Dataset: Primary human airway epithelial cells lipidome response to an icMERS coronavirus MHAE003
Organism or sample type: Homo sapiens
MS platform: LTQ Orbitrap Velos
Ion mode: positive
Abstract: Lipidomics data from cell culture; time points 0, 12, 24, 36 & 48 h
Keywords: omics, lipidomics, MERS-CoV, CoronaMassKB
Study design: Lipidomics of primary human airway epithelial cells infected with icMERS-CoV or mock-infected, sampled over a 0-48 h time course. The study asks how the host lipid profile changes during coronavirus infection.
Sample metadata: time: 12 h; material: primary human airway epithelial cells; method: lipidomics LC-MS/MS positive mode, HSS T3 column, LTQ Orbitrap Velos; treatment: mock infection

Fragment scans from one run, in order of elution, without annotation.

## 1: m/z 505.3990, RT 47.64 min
{"peaks": [[236.1766, 10], [237.2534, 10], [269.7005, 10], [389.4481, 13], [392.6922, 10], [448.7610, 13], [449.5261, 100], [459.6911, 31], [460.5634, 18], [463.6825, 15], [473.6588, 12], [486.7030, 22], [488.7520, 29], [497.0058, 10]]}

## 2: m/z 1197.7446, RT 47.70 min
{"peaks": [[517.6957, 78], [565.4639, 100], [603.6946, 79], [623.4753, 55], [729.8854, 61], [830.8259, 76], [917.8064, 69], [936.2079, 89], [971.3035, 48], [977.8402, 49], [984.9908, 47], [1112.2549, 71], [1138.1968, 90], [1180.1854, 59]]}

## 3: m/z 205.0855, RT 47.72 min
{"peaks": [[73.0800, 3], [83.1043, 3], [110.1041, 2], [115.1259, 3], [124.8377, 3], [139.8454, 4], [149.1628, 100], [150.8625, 8], [164.1697, 5]]}

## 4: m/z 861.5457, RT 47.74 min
{"peaks": [[497.5629, 19], [519.8333, 13], [575.9105, 24], [600.8102, 10], [601.7606, 100], [677.0093, 25], [748.8572, 10], [749.7754, 18], [801.9222, 19], [804.0902, 19], [817.6500, 15], [829.9094, 11], [843.8676, 71], [844.8467, 24]]}

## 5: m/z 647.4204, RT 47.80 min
{"peaks": [[479.2339, 6], [535.2962, 51], [591.3589, 100], [647.4216, 89]]}

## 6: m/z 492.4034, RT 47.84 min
{"peaks": [[447.4593, 100]]}

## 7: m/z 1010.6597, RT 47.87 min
{"peaks": [[506.6676, 34], [524.6355, 10], [668.7671, 12], [714.8463, 7], [809.2341, 7], [811.5698, 10], [830.8518, 11], [848.8124, 15], [898.0133, 26], [899.0402, 22], [952.9274, 6], [974.8944, 7], [993.0132, 100], [993.9987, 17]]}

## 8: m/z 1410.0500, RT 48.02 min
{"peaks": [[704.8152, 89], [705.7325, 100], [706.6952, 22], [718.7659, 12], [719.7677, 14], [720.8095, 3], [887.8430, 4], [888.8495, 6], [1350.3606, 4], [1351.3184, 2]]}

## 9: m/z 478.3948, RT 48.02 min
{"peaks": [[95.0854, 3], [97.1011, 2], [102.9847, 25], [105.0004, 3], [109.1010, 4], [120.9952, 100], [123.1166, 3], [139.0058, 2], [140.1066, 3], [154.1223, 4], [191.0732, 7], [421.3226, 6], [422.3251, 3], [460.4131, 3]]}

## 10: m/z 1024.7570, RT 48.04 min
{"peaks": [[99.0439, 3], [111.0439, 2], [227.2002, 93], [228.2036, 4], [255.2313, 22], [283.2627, 100], [284.2663, 5], [309.2782, 2]]}

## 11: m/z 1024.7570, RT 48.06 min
{"peaks": [[227.2729, 100], [255.3166, 22], [309.3709, 5], [359.3070, 3], [415.4657, 3], [487.4442, 4], [531.4720, 5], [538.6735, 16], [543.6278, 5], [587.5905, 4], [700.8613, 4], [862.9138, 6], [1007.1083, 6], [1007.9836, 26]]}

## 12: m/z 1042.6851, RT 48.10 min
{"peaks": [[538.8115, 15], [556.7588, 100], [557.5903, 4], [718.7653, 23], [879.5658, 2], [880.8978, 34], [951.8356, 4], [1025.0505, 5]]}

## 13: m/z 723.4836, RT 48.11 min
{"peaks": [[349.3217, 29], [364.2694, 30], [388.3797, 18], [450.4649, 95], [482.4996, 19], [526.6307, 40], [537.6987, 20], [570.6022, 27], [647.6775, 17], [663.5791, 66], [664.7268, 74], [675.8883, 18], [706.0244, 100], [706.8284, 69]]}

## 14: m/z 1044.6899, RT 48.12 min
{"peaks": [[538.8298, 16], [539.7994, 13], [540.7414, 12], [556.6974, 57], [557.6952, 85], [558.8041, 100], [718.8906, 8], [719.9362, 24], [720.8922, 28], [880.8307, 11], [882.0332, 25], [882.9023, 63], [953.7745, 12], [1026.9792, 24]]}

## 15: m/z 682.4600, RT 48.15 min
{"peaks": [[377.6844, 5], [416.3441, 6], [527.5935, 8], [536.7266, 6], [619.4814, 13], [622.9863, 9], [624.5823, 6], [637.4269, 7], [646.9923, 6], [647.8100, 16], [650.9230, 10], [663.7664, 7], [664.9031, 31], [665.7853, 100]]}

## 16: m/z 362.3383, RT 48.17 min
{"peaks": [[108.0837, 50], [110.0158, 69], [136.0123, 26], [150.9434, 83], [195.2142, 46], [207.1577, 41], [221.1767, 30], [264.2839, 52], [272.2636, 51], [302.6786, 25], [306.1260, 77], [307.2523, 65], [317.3237, 100], [345.3042, 90]]}

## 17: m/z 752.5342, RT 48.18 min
{"peaks": [[184.1907, 100], [364.4482, 12], [390.4766, 80], [569.7220, 5], [611.2482, 5], [611.8928, 22], [647.7551, 14], [665.6785, 39], [691.8915, 4], [692.7477, 20], [693.8080, 12], [733.9031, 6], [734.8248, 34], [735.8224, 5]]}

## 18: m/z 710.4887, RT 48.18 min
{"peaks": [[479.2347, 3], [495.2649, 4], [497.2449, 15], [535.2966, 25], [551.3279, 3], [553.3076, 35], [591.3594, 67], [609.3694, 29], [647.4222, 100], [665.4315, 9]]}

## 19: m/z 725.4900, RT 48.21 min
{"peaks": [[184.2392, 5], [362.4114, 16], [363.0331, 5], [363.7519, 6], [364.4317, 100], [365.4306, 58], [583.8291, 6], [584.8523, 11], [647.8087, 7], [648.7162, 7], [665.6432, 54], [666.7496, 29], [706.7629, 23], [707.7697, 37]]}

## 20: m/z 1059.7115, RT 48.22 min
{"peaks": [[498.2493, 81], [745.6598, 37], [837.5201, 56], [903.1277, 44], [913.1219, 38], [931.8170, 36], [941.0933, 32], [947.1730, 49], [948.2262, 37], [999.2218, 41], [1041.1722, 51], [1042.0095, 100], [1043.1017, 33], [1051.1525, 56]]}

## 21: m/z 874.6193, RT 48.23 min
{"peaks": [[210.2525, 58], [211.0112, 4], [563.1097, 4], [614.8711, 6], [689.9054, 100], [761.8645, 11], [762.9559, 8], [815.0990, 6], [816.2643, 6], [829.0913, 4], [841.0212, 8], [856.2898, 4], [857.0898, 21], [858.0309, 7]]}

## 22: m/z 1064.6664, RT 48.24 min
{"peaks": [[902.9060, 100], [903.8971, 29]]}

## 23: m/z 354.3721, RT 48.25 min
{"peaks": [[86.0864, 7], [103.1180, 100], [175.1654, 69], [175.9755, 2], [267.1999, 2], [294.3316, 2], [336.4131, 58], [337.3769, 48]]}

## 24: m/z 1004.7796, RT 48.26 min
{"peaks": [[500.7243, 67], [502.7292, 9], [518.6606, 73], [680.8785, 20], [752.9200, 17], [842.7865, 45], [865.0841, 21], [866.0636, 54], [892.1073, 29], [892.9943, 100], [960.0254, 11], [987.1183, 39], [988.1329, 9], [995.9137, 10]]}

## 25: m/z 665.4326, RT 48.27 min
{"peaks": [[149.0596, 3], [207.1373, 4], [423.1703, 2], [439.2018, 5], [441.1822, 3], [479.2344, 16], [495.2632, 9], [497.2438, 41], [535.2960, 51], [553.3065, 30], [591.3588, 81], [609.3687, 6], [647.4213, 100]]}

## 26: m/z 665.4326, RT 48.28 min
{"peaks": [[553.5378, 2], [591.6164, 11], [609.6055, 36], [647.6589, 100], [648.3445, 4]]}

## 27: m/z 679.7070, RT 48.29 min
{"peaks": [[184.0732, 100], [185.0768, 32], [186.0775, 16], [340.3568, 8], [341.3606, 8]]}

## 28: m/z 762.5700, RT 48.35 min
{"peaks": [[184.1724, 9], [575.7410, 12], [576.7794, 19], [577.7646, 100], [578.7816, 3], [603.8723, 2], [621.8040, 26], [657.6364, 2], [675.6481, 8], [704.7969, 6], [744.9393, 5]]}

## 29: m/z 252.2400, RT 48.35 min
{"peaks": [[140.1546, 68], [153.1690, 100], [153.8672, 12], [156.1126, 2], [180.9228, 46], [234.2755, 4]]}

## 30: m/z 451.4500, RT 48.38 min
{"peaks": [[97.1344, 26], [109.1175, 55], [111.1492, 34], [125.1516, 57], [137.1070, 40], [139.1655, 37], [151.1964, 100], [177.2283, 11], [181.1559, 14], [249.3067, 25], [392.4747, 17], [394.6881, 26], [395.4619, 26]]}

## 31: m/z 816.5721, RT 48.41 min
{"peaks": [[184.0921, 18], [532.6407, 6], [575.8745, 7], [598.9702, 7], [603.9491, 6], [631.7487, 100], [661.6658, 7], [703.8925, 11], [704.9108, 25], [742.6470, 6], [780.8431, 21], [782.8638, 15], [798.8771, 71], [800.0300, 25]]}

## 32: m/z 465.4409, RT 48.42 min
{"peaks": [[123.1435, 14], [137.1247, 4], [138.1134, 5], [151.1985, 4], [155.1425, 74], [155.8066, 5], [236.2873, 82], [237.2744, 34], [395.3618, 4], [408.8433, 9], [409.4505, 100], [410.3197, 4], [420.4377, 6], [448.6747, 25]]}

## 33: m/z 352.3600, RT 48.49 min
{"peaks": [[98.0540, 14], [123.1276, 30], [153.2000, 27], [170.2168, 27], [184.2261, 61], [198.2383, 83], [264.3083, 12], [269.1915, 15], [306.3710, 15], [335.3442, 100]]}

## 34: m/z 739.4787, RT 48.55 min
{"peaks": [[184.2157, 55], [185.2344, 8], [364.4506, 19], [377.4518, 34], [475.6697, 16], [488.5699, 12], [500.4749, 10], [598.6241, 19], [599.7888, 100], [608.8846, 11], [680.8020, 18], [681.7502, 22], [721.8416, 26], [722.7804, 68]]}

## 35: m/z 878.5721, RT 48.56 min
{"peaks": [[510.5203, 20], [664.7085, 19], [737.9368, 25], [765.7620, 21], [771.7115, 22], [780.0223, 21], [794.0696, 37], [803.0289, 22], [819.3381, 41], [820.8673, 40], [833.8054, 64], [834.7688, 19], [860.9255, 100], [861.8275, 23]]}

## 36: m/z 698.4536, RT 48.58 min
{"peaks": [[362.3558, 6], [586.6564, 3], [603.4270, 5], [638.6862, 4], [639.6578, 3], [679.7594, 3], [681.0253, 15], [681.6443, 100], [682.3309, 6]]}

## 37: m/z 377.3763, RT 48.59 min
{"peaks": [[95.0854, 13], [97.0646, 9], [97.1011, 14], [109.1010, 22], [111.1166, 11], [121.1009, 11], [123.1166, 26], [125.0957, 11], [137.1320, 11], [149.1321, 11], [167.1426, 19], [191.1790, 11], [359.3667, 9], [377.3806, 100]]}

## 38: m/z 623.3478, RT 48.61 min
{"peaks": [[399.0982, 14], [455.1609, 61], [511.2225, 100], [567.2754, 5]]}

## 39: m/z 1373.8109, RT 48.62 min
{"peaks": [[516.8505, 22], [606.4506, 18], [1035.7329, 25], [1080.9395, 31], [1218.2554, 35], [1234.2517, 20], [1235.6464, 18], [1244.9203, 17], [1261.5786, 63], [1306.8400, 29], [1316.1930, 16], [1339.2169, 16], [1342.3080, 19], [1356.3730, 100]]}

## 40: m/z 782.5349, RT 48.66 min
{"peaks": [[208.0727, 12], [306.2602, 26], [339.3459, 4], [477.5067, 33], [545.6747, 5], [575.7396, 9], [597.6971, 8], [623.6902, 5], [641.7203, 100], [684.7405, 7], [695.6544, 11], [723.7407, 7], [763.7883, 5], [764.7775, 36]]}

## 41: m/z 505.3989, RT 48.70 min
{"peaks": [[204.1179, 3], [281.2453, 4], [403.7241, 3], [433.6503, 3], [445.6695, 10], [448.7298, 4], [449.5121, 22], [459.7241, 9], [469.7580, 5], [475.6781, 4], [477.6729, 6], [486.8256, 8], [487.6698, 100], [488.7309, 6]]}

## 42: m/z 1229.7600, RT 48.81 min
{"peaks": [[531.5189, 17], [579.7823, 13], [676.4161, 12], [704.8396, 18], [730.8416, 11], [957.3058, 13], [1004.5962, 29], [1075.3986, 14], [1089.4170, 15], [1090.2755, 48], [1091.2550, 56], [1117.5342, 100], [1128.1075, 19], [1192.0560, 17]]}

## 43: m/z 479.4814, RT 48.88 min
{"peaks": [[109.1443, 73], [123.1197, 70], [125.1430, 64], [127.1676, 13], [137.1537, 47], [139.1619, 37], [140.1253, 14], [151.1868, 100], [153.1878, 30], [165.1788, 46], [166.1755, 14], [417.5110, 16], [418.6650, 15], [422.7592, 12]]}

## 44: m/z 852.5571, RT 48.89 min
{"peaks": [[184.1264, 63], [583.7744, 25], [625.8411, 19], [707.8051, 15], [713.9142, 38], [737.9519, 19], [740.1198, 13], [740.9146, 39], [765.7421, 14], [788.9678, 15], [792.9346, 27], [794.0095, 16], [794.9579, 16], [834.9855, 100]]}

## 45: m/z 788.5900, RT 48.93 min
{"peaks": [[184.1288, 22], [185.0916, 2], [601.7605, 10], [602.7998, 15], [603.7507, 100], [730.8022, 11], [770.8502, 8], [771.9048, 2]]}

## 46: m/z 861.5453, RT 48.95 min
{"peaks": [[519.7922, 8], [536.8561, 7], [537.7502, 6], [601.7108, 46], [605.5113, 6], [619.8851, 3], [676.7495, 4], [730.8394, 100], [731.7515, 5], [748.8790, 4], [749.8594, 3], [801.9282, 6], [843.8545, 23], [844.8065, 4]]}

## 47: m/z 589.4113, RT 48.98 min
{"peaks": [[251.3103, 5], [446.4981, 3], [515.7728, 3], [531.7231, 5], [533.4865, 100], [543.8789, 4], [544.6741, 14], [553.6953, 2], [570.7539, 5], [571.7385, 22]]}

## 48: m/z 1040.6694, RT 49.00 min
{"peaks": [[518.7432, 6], [536.6631, 27], [554.7742, 4], [698.8273, 5], [717.0112, 2], [860.8344, 12], [878.9874, 9], [1022.9064, 100], [1023.9347, 4]]}

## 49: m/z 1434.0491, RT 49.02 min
{"peaks": [[704.7494, 94], [705.7350, 4], [718.7543, 13], [729.8739, 3], [730.7721, 100], [744.7902, 13], [887.8729, 4], [913.8937, 7], [1375.3573, 5]]}

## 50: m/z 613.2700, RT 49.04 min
{"peaks": [[340.0808, 22], [557.5696, 3], [595.0798, 9], [596.3083, 100], [596.9421, 3]]}

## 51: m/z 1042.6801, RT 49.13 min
{"peaks": [[520.8486, 3], [536.7944, 6], [538.8323, 7], [555.9940, 5], [556.8125, 3], [700.8313, 6], [719.3585, 3], [821.6981, 4], [862.8646, 11], [880.9430, 8], [951.8042, 17], [994.0850, 5], [1012.0994, 3], [1024.9213, 100]]}

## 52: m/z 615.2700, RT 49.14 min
{"peaks": [[325.3710, 3], [340.1184, 4], [341.3331, 4], [342.2285, 14], [515.6584, 9], [516.6594, 4], [557.7426, 3], [558.7438, 5], [579.7344, 3], [596.7009, 16], [597.8445, 45], [598.4536, 100]]}

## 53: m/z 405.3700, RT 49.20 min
{"peaks": [[125.1287, 6], [139.1357, 8], [149.1246, 5], [151.0459, 6], [167.1526, 21], [175.1692, 6], [176.1929, 4], [177.2276, 8], [179.1804, 8], [209.2565, 6], [294.0560, 100], [329.6641, 4], [348.3764, 48], [388.4160, 20]]}

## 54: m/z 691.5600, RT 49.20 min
{"peaks": [[184.1641, 100], [185.1216, 34], [186.1586, 12], [672.8755, 7], [673.7999, 21]]}

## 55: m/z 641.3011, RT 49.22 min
{"peaks": [[524.8075, 3], [529.1739, 6], [541.6127, 5], [542.6806, 15], [583.6509, 6], [584.6441, 10], [585.6405, 100], [595.6484, 6], [596.6798, 38], [597.7533, 4], [599.7227, 4], [622.7556, 24], [623.7397, 39], [624.7246, 5]]}

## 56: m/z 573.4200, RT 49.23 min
{"peaks": [[306.3267, 10], [307.3157, 7], [471.7487, 9], [489.5707, 6], [498.6079, 6], [515.7510, 16], [517.5986, 26], [528.7959, 7], [536.7654, 12], [537.7218, 14], [538.7455, 7], [554.7145, 65], [555.6903, 100], [556.7208, 10]]}

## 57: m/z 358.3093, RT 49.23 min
{"peaks": [[357.3825, 11], [358.1178, 1], [358.1543, 1], [358.1788, 1], [358.1991, 1], [358.2202, 1], [358.2395, 1], [358.3102, 100], [358.4009, 1], [358.4243, 1]]}

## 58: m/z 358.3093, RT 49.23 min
{"peaks": [[141.1214, 7], [184.1426, 9], [234.7603, 10], [246.2912, 15], [247.7361, 7], [253.2841, 7], [288.6928, 10], [300.8794, 13], [303.3151, 7], [323.3764, 9], [324.8102, 9], [329.2288, 8], [341.3640, 100], [342.0566, 8]]}

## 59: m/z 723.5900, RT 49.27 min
{"peaks": [[184.0728, 100], [185.0765, 24], [186.0771, 12], [540.4727, 4], [664.4646, 5]]}

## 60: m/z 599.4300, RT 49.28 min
{"peaks": [[109.1010, 6], [239.2378, 5], [267.2675, 100], [268.2712, 24], [296.3297, 9], [384.3736, 5], [398.3659, 7], [482.4553, 13], [487.2967, 5], [496.4686, 5], [524.5050, 5], [538.5202, 5], [543.3577, 8], [580.5660, 7]]}

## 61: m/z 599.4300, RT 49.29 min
{"peaks": [[352.6745, 7], [482.6855, 23], [483.8111, 9], [496.7797, 14], [524.7055, 10], [538.7639, 11], [541.6567, 7], [542.6429, 17], [543.5674, 51], [552.8026, 11], [564.7841, 7], [580.8414, 100], [581.7763, 97], [582.7210, 11]]}

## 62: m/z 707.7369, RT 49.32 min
{"peaks": [[184.0730, 100], [185.0764, 14], [186.0772, 15], [187.0806, 3], [354.3713, 3], [355.3759, 4]]}

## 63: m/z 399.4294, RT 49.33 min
{"peaks": [[109.8912, 3], [145.1192, 4], [199.2277, 13], [213.1443, 3], [245.2842, 3], [255.3018, 14], [273.3298, 8], [299.2649, 100], [301.3297, 7], [310.7717, 4], [352.7277, 7], [355.4378, 43], [372.3195, 3], [382.4709, 15]]}

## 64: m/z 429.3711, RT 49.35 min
{"peaks": [[149.1519, 3], [201.2509, 73], [202.1092, 5], [219.2453, 8], [317.3211, 4], [319.1440, 5], [341.2501, 19], [373.3539, 100], [374.4261, 4]]}

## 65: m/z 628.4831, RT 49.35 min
{"peaks": [[442.6576, 15], [455.7598, 12], [512.7952, 9], [541.5403, 56], [554.7725, 8], [568.8657, 10], [571.8212, 16], [572.6735, 17], [582.8584, 11], [592.7612, 11], [598.8267, 9], [609.8545, 28], [610.7994, 100], [611.7337, 15]]}

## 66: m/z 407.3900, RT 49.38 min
{"peaks": [[123.1404, 22], [151.1646, 33], [169.1411, 32], [193.2365, 28], [197.1950, 46], [207.2466, 26], [211.2152, 45], [221.2706, 36], [225.2622, 71], [235.2752, 22], [253.2964, 82], [267.3348, 91], [293.3608, 57], [295.3662, 100]]}

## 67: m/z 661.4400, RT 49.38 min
{"peaks": [[399.1710, 4], [493.2498, 8], [549.3118, 50], [605.3747, 100], [661.4372, 83]]}

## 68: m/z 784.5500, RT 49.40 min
{"peaks": [[95.0852, 3], [138.1273, 3], [184.0729, 100], [207.9978, 6], [210.1953, 3], [285.2208, 3], [303.2303, 3], [341.3033, 6], [377.2685, 2], [547.4344, 15], [599.5032, 10], [643.5270, 26]]}

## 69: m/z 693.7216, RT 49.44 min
{"peaks": [[146.9818, 7], [184.0728, 95], [185.0764, 25], [186.0771, 13], [258.7235, 2], [309.2758, 3], [341.3579, 4], [354.3711, 15], [355.3755, 14], [425.1546, 4], [481.2122, 30], [537.2748, 100], [593.3379, 45], [649.4041, 7]]}

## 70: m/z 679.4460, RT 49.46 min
{"peaks": [[184.1254, 100], [185.1276, 11], [186.1211, 2], [309.3584, 2], [567.6274, 4], [605.6687, 2], [621.8444, 4], [623.5826, 22], [661.5773, 63], [662.6671, 7]]}

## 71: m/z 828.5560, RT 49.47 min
{"peaks": [[184.2079, 39], [476.5657, 19], [559.7648, 13], [643.8415, 10], [687.7999, 10], [716.9762, 12], [743.8640, 16], [754.8517, 9], [768.8287, 37], [770.8422, 10], [794.8379, 14], [809.9663, 8], [810.7988, 100], [811.8407, 11]]}

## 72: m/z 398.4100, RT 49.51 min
{"peaks": [[298.3112, 2], [328.3538, 2], [352.3933, 2], [354.3721, 9], [368.3885, 5], [370.4039, 100], [380.3881, 43]]}

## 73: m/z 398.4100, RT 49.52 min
{"peaks": [[83.0932, 6], [99.1376, 6], [144.1908, 7], [271.2948, 10], [282.3284, 12], [286.2737, 7], [296.3498, 19], [313.7041, 7], [323.8100, 6], [343.3098, 6], [353.4081, 13], [356.4156, 10], [381.4396, 100], [382.3414, 16]]}

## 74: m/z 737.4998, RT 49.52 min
{"peaks": [[184.1826, 45], [364.4211, 48], [555.7119, 18], [597.8114, 34], [653.7493, 22], [661.6931, 39], [662.7223, 100], [675.6719, 21], [679.7965, 95], [680.8990, 28], [693.7664, 29], [704.0500, 25], [719.8690, 20], [720.9700, 47]]}

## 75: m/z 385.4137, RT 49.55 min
{"peaks": [[99.9689, 12], [103.0743, 18], [109.9758, 12], [160.9605, 13], [169.8364, 11], [188.1370, 11], [212.2365, 100], [213.2402, 36], [259.1252, 13], [324.3346, 19], [326.6797, 12], [340.3534, 34], [355.3778, 59], [367.4044, 21]]}

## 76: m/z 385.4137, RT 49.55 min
{"peaks": [[136.0963, 17], [149.1022, 17], [175.2199, 18], [179.2297, 73], [237.2915, 15], [302.3080, 32], [329.3914, 91], [337.6623, 30], [342.1151, 47], [350.4131, 50], [353.8280, 14], [356.3451, 23], [366.8122, 100], [368.4292, 25]]}

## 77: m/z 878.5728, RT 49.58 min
{"peaks": [[227.2841, 14], [495.6803, 15], [529.7827, 19], [585.8718, 20], [624.5262, 17], [670.7842, 14], [765.7474, 15], [766.7560, 27], [828.9456, 15], [835.0360, 16], [842.9541, 15], [844.9631, 18], [861.0057, 100], [862.0603, 42]]}

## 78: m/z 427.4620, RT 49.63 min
{"peaks": [[123.1239, 3], [129.0164, 8], [185.1814, 41], [206.0389, 3], [269.3090, 50], [270.0690, 4], [297.1462, 31], [315.3285, 100], [316.2563, 5], [353.4126, 4], [357.3855, 3], [371.3660, 20], [379.7183, 3], [411.3364, 3]]}

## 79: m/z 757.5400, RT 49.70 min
{"peaks": [[98.9838, 2], [124.9992, 2], [135.1142, 2], [138.1274, 2], [155.0100, 3], [184.0730, 100], [185.0766, 20], [186.0770, 12], [339.2899, 7], [461.4113, 2], [598.5341, 2]]}

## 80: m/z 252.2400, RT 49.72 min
{"peaks": [[153.1815, 100], [180.8688, 44], [210.0989, 4], [234.2173, 6], [235.2857, 6]]}

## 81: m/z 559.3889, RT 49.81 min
{"peaks": [[446.6788, 3], [501.6514, 2], [502.8349, 36], [503.4877, 100], [504.2952, 3], [540.6679, 7], [541.6137, 16], [542.4977, 4]]}

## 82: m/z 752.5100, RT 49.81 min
{"peaks": [[146.9816, 76], [184.0732, 15], [363.2890, 8], [364.2604, 3], [389.3047, 15], [439.2218, 4], [547.4717, 33], [569.4534, 100], [611.5383, 3], [693.4456, 51], [752.5182, 28]]}

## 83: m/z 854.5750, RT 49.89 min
{"peaks": [[184.1552, 17], [585.6914, 8], [669.8792, 18], [737.8018, 9], [741.9351, 20], [742.9089, 30], [794.6471, 13], [796.0753, 8], [796.8871, 10], [819.0674, 12], [820.1896, 10], [821.0156, 9], [836.9351, 100], [837.9257, 17]]}

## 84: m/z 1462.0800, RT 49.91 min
{"peaks": [[730.1352, 3], [730.8031, 91], [731.7458, 100], [732.7441, 20], [744.7939, 12], [745.7834, 16], [746.8708, 3], [913.8781, 5], [914.8862, 6], [1402.4457, 4], [1403.4082, 2]]}

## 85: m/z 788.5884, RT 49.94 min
{"peaks": [[184.1161, 12], [601.6972, 15], [602.7330, 14], [603.7629, 100], [604.7795, 4], [730.7545, 83], [770.8124, 7]]}

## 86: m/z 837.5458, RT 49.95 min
{"peaks": [[184.1397, 21], [577.8448, 46], [628.8419, 29], [648.7904, 24], [652.8129, 67], [696.7350, 46], [706.8219, 44], [707.9198, 23], [725.7692, 65], [752.7417, 100], [779.9618, 21], [805.8206, 22], [819.8873, 81], [820.8748, 23]]}

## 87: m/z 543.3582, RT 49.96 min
{"peaks": [[251.0462, 6], [307.1087, 37], [363.1711, 100], [419.2334, 15]]}

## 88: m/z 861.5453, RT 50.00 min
{"peaks": [[109.1011, 3], [184.0727, 46], [260.7595, 3], [264.2684, 5], [265.0067, 3], [283.0180, 100], [284.0216, 29], [285.0221, 21], [549.3099, 5], [577.5146, 4], [578.5288, 3], [579.5232, 25], [605.3793, 5], [661.4399, 7]]}

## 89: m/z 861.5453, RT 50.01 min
{"peaks": [[283.0754, 19], [284.0712, 8], [285.0889, 5], [519.6589, 3], [537.6434, 3], [578.7667, 3], [579.7584, 8], [601.7135, 22], [661.7090, 6], [679.6783, 3], [730.7451, 100], [805.7552, 5], [829.7820, 5], [843.8877, 9]]}

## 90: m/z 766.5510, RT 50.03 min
{"peaks": [[95.0854, 2], [109.1011, 3], [124.9994, 2], [155.0098, 3], [184.0729, 100], [185.0765, 15], [186.0772, 8], [341.3037, 2], [511.2611, 6], [567.3210, 15], [623.3855, 11], [625.5164, 2], [679.4539, 3]]}

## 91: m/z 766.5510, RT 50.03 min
{"peaks": [[184.1007, 24], [185.0659, 7], [377.3793, 13], [390.4376, 8], [403.4572, 6], [623.5653, 15], [625.7361, 43], [679.6094, 100], [706.8055, 6], [707.7922, 5], [708.8612, 5], [747.8107, 5], [748.7875, 28], [749.6959, 38]]}
